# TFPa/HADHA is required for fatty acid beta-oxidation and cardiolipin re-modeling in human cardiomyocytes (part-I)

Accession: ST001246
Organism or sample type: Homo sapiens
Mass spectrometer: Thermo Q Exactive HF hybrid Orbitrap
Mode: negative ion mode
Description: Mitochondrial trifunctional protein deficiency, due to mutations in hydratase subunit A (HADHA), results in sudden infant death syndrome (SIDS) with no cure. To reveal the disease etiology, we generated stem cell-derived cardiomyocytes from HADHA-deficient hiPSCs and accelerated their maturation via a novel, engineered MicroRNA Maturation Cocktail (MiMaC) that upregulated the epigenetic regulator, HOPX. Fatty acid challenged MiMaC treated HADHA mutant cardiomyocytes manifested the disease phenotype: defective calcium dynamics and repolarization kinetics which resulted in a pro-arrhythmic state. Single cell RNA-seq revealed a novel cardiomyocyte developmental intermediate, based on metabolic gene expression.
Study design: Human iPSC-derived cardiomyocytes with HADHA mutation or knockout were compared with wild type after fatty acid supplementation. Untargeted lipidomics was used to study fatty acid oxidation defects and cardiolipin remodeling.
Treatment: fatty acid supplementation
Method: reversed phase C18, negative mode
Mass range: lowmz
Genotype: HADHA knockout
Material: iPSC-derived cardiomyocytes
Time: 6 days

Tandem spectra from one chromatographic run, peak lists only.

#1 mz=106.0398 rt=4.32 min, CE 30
Mz = [106.0399, 74.9626, 96.9417, 103.0300, 102.9170];
intensity = [100, 3, 3, 2, 2];

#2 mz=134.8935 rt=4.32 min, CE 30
Mz = [134.8936, 99.9243];
intensity = [100, 1];

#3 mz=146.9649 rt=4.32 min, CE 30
Mz = [108.9330];
intensity = [100];

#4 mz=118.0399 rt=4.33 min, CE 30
Mz = [118.0402, 91.0292, 100.9249, 101.9786];
intensity = [100, 60, 14, 8];

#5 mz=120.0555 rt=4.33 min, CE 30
Mz = [120.0555, 115.8942, 110.0288];
intensity = [100, 6, 6];

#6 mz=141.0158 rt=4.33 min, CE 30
Mz = [91.4141];
intensity = [100];

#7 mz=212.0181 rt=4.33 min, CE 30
Mz = [148.1122, 146.0965, 92.0493, 141.0006, 136.0427, 156.0116, 134.0271];
intensity = [100, 42, 28, 24, 22, 16, 6];

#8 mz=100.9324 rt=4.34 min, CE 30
Mz = [100.9324, 83.0802];
intensity = [100, 1];

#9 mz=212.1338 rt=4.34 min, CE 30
Mz = [148.1122, 146.0966, 141.0004, 92.0492, 136.0427, 156.0114];
intensity = [100, 46, 31, 30, 24, 23];

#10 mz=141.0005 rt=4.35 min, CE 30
Mz = [114.0087, 79.0054];
intensity = [100, 80];

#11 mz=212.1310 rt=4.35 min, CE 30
Mz = [148.1122, 146.0965, 141.0005, 92.0493, 156.0115, 136.0426, 134.0271];
intensity = [100, 44, 28, 26, 20, 20, 5];

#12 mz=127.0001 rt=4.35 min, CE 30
Mz = [113.5468];
intensity = [100];

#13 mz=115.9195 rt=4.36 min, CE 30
Mz = [115.9192, 89.0134, 99.9247, 95.0947];
intensity = [100, 64, 19, 11];

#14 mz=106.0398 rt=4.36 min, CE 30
Mz = [106.0398];
intensity = [100];

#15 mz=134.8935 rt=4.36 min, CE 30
Mz = [134.8936, 99.9244];
intensity = [100, 1];

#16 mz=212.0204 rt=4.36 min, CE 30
Mz = [148.1122, 146.0966, 141.0004, 92.0493, 136.0425, 156.0115, 134.0272];
intensity = [100, 41, 28, 26, 21, 19, 5];

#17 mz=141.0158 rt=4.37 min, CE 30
Mz = [141.0195, 91.8779, 73.0475];
intensity = [100, 31, 27];

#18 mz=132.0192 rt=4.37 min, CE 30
Mz = [91.0292, 77.0132, 122.1472];
intensity = [100, 50, 28];

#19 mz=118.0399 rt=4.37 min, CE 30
Mz = [118.0398, 91.0291, 100.9247, 73.0988];
intensity = [100, 64, 15, 10];

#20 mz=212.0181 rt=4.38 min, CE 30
Mz = [148.1122, 146.0965, 141.0005, 92.0493, 136.0425, 156.0115, 134.0272];
intensity = [100, 44, 32, 32, 22, 22, 6];

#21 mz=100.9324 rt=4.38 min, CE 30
Mz = [100.9324, 74.9559];
intensity = [100, 1];

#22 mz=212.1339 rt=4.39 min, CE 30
Mz = [148.1122, 146.0966, 92.0494, 141.0003, 156.0115, 136.0426];
intensity = [100, 44, 31, 29, 23, 22];

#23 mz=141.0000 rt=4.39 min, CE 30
Mz = [102.3161, 85.1984, 115.4710, 79.6326, 89.9828, 73.3380];
intensity = [100, 98, 96, 90, 88, 82];

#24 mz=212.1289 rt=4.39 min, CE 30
Mz = [148.1123, 146.0966, 92.0493, 141.0005, 136.0425, 156.0114];
intensity = [100, 44, 33, 29, 24, 21];

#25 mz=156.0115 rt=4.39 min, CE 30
Mz = [156.0115, 92.0493, 79.9798, 129.0448, 71.9592];
intensity = [100, 38, 2, 1, 1];

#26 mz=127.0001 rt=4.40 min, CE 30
Mz = [124.4564, 71.2636, 107.6276, 98.9924];
intensity = [100, 78, 76, 72];

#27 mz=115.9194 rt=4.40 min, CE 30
Mz = [89.0132, 115.9197, 99.9246, 103.8764];
intensity = [100, 96, 35, 16];

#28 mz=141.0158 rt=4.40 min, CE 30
Mz = [141.0188, 124.9544, 79.8841];
intensity = [100, 54, 39];

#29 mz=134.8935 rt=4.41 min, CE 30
Mz = [134.8936, 99.9248, 81.9878];
intensity = [100, 1, 1];

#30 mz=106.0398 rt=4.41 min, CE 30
Mz = [106.0399, 95.2344];
intensity = [100, 3];

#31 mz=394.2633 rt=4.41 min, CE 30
Mz = [80.8958, 140.7327, 149.6623, 112.4127, 207.2147, 91.0635];
intensity = [100, 100, 99, 96, 94, 90];

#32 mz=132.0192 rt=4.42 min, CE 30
Mz = [91.0289, 77.0134, 99.9188, 83.1038];
intensity = [100, 59, 25, 25];

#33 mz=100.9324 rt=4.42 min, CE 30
Mz = [100.9324, 88.3168];
intensity = [100, 1];

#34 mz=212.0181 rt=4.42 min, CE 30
Mz = [148.1121, 146.0964, 141.0006, 92.0493, 156.0117, 136.0427, 134.0266];
intensity = [100, 46, 30, 29, 21, 20, 7];

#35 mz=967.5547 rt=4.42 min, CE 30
Mz = [885.5522, 283.2640, 241.0118, 303.2330, 78.9578, 419.2549, 152.9949, 581.3081, 223.0015, 297.0383, 283.2323, 259.0226, 184.1117, 96.9685, 865.8266, 381.6924, 170.0546, 426.7241, 210.0723];
intensity = [100, 54, 38, 37, 14, 13, 12, 10, 8, 3, 2, 2, 2, 2, 2, 2, 2, 2, 1];

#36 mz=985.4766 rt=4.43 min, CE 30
Mz = [985.4761, 967.4661, 78.9578, 179.8916, 196.8946, 116.9272, 283.2647, 180.8994, 463.1556, 949.4491, 503.1864, 806.4178, 99.9247, 306.9313, 483.1238, 665.2366, 324.9428, 115.9198, 152.9950, 303.2332, 178.8832, 260.9697, 224.9480, 236.9250, 221.9005, 519.1823, 100.9325, 304.2444, 304.9135, 664.2382, 323.9373, 204.8983, 142.9428, 244.9766, 206.9164, 150.9803];
intensity = [100, 38, 29, 29, 28, 23, 22, 19, 14, 14, 13, 13, 12, 11, 11, 10, 10, 9, 6, 5, 5, 4, 4, 4, 4, 4, 4, 4, 3, 3, 3, 3, 3, 3, 3, 3];

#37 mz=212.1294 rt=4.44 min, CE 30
Mz = [148.1122, 146.0965, 141.0005, 92.0493, 136.0426, 156.0116];
intensity = [100, 43, 33, 27, 20, 20];

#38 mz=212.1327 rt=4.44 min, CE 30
Mz = [148.1122, 146.0966, 92.0493, 141.0005, 156.0115, 136.0428, 212.1364, 134.0271];
intensity = [100, 40, 29, 29, 21, 20, 8, 5];

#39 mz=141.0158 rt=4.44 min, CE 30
Mz = [141.0191, 118.8400, 76.0540];
intensity = [100, 62, 54];

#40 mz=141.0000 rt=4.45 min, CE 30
Mz = [114.0090, 87.6155, 109.7701, 130.3873, 108.4256, 87.6532];
intensity = [100, 79, 77, 74, 72, 70];
